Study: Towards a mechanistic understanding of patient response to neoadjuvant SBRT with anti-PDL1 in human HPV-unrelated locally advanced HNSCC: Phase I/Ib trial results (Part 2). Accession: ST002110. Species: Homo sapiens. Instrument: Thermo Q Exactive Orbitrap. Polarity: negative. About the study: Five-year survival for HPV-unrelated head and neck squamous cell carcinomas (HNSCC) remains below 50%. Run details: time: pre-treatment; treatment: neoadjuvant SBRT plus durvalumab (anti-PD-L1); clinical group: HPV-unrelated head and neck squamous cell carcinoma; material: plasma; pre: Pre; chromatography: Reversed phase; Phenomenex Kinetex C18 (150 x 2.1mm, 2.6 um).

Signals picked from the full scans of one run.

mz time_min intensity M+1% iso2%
175.061 2.36 1.8e5 - -
211.170 2.36 1.3e5 - -
150.066 2.36 1.1e5 - -
227.104 2.36 5.9e4 - -
264.100 2.36 5.9e4 - -
133.059 2.36 5.8e4 - -
524.277 2.36 5.2e4 - -
108.038 2.36 4.6e4 - -
195.067 2.36 4.3e4 - -
201.077 2.36 4.1e4 - -
151.061 2.36 3.4e4 - -
251.105 2.36 3.1e4 - -
189.060 2.36 3.1e4 - -
268.059 2.36 2.8e4 - -
166.025 2.36 2.8e4 - -
804.574 2.36 2.7e4 - -
443.242 2.36 2.6e4 - -
193.072 2.36 2.5e4 - -
124.026 2.36 2.4e4 - -
236.032 2.36 2.4e4 - -
147.049 2.36 2.4e4 - -
141.029 2.36 1.9e4 - -
114.008 2.37 1.1e5 - -
205.026 2.38 3.1e4 - -
186.053 2.38 2.9e4 - -
104.000 2.38 2.3e4 - -
249.186 2.38 1.2e5 - -
297.047 2.38 1.2e5 - -
240.052 2.39 2.8e4 - -
277.059 2.39 2.5e4 - -
247.048 2.39 2.3e4 - -
150.041 2.39 1.9e4 - -
175.049 2.39 1.9e4 - -
154.027 2.40 1.2e5 - -
297.243 2.40 3.7e4 - -
148.070 2.40 1.9e4 - -
299.259 2.41 3.7e4 - -
188.033 2.43 2.5e4 - -
228.063 2.43 2.4e4 - -
178.036 2.43 1.9e4 - -
192.015 2.43 2.5e4 - -
883.534 2.43 2.1e4 - -
88.005 2.43 1.7e4 - -
83.000 2.43 1.6e4 - -
818.590 2.44 4.6e4 - -
802.560 2.44 3.8e4 49 -
842.591 2.44 3.7e4 45 -
251.105 2.44 2.4e4 - -
443.242 2.44 2.2e4 - -
253.048 2.44 2.1e4 - -
279.111 2.44 2.1e4 - -
149.082 2.44 2.0e4 - -
187.081 2.44 1.9e4 - -
164.057 2.44 1.8e4 - -
407.265 2.44 1.8e4 - -
500.278 2.45 7.4e4 - -
761.581 2.45 3.6e4 - -
840.575 2.45 2.3e4 - -
114.018 2.45 1.8e4 - -
162.053 2.45 1.6e4 - -
139.014 2.45 2.2e4 - -
110.043 2.45 1.5e4 - -
157.027 2.47 2.4e4 - -
173.070 2.47 1.4e4 - -
175.037 2.47 1.5e4 - -
251.201 2.49 7.5e4 - -
91.005 2.49 1.6e4 - -
114.008 2.49 7.6e4 - -
117.032 2.49 1.9e4 - -
143.018 2.49 1.8e4 - -
178.049 2.49 1.7e4 - -
125.054 2.49 1.4e4 - -
174.005 2.50 1.6e4 - -
191.093 2.50 1.6e4 - -
864.575 2.51 2.7e4 - -
868.606 2.51 2.4e4 - -
162.053 2.51 2.1e4 - -
166.025 2.51 1.9e4 - -
803.563 2.51 1.8e4 - -
152.009 2.51 1.5e4 - -
213.185 2.51 1.7e5 - -
88.005 2.52 1.6e4 - -
198.061 2.52 1.2e4 - -
607.512 2.54 7.8e4 - -
195.054 2.54 1.7e4 - -
173.029 2.54 1.3e4 - -
239.201 2.55 3.6e4 - -
297.243 2.55 2.4e4 - -
476.278 2.56 6.2e4 - -
212.021 2.56 1.5e4 - -
256.236 2.56 1.3e4 - -
828.576 2.57 1.6e4 - -
377.289 2.57 1.2e4 - -
209.046 2.59 1.3e4 - -
114.008 2.61 6.7e4 - -
191.093 2.61 1.6e4 - -
203.068 2.61 1.6e4 - -
173.070 2.61 1.5e4 - -
152.009 2.61 1.5e4 - -
211.049 2.61 1.5e4 - -
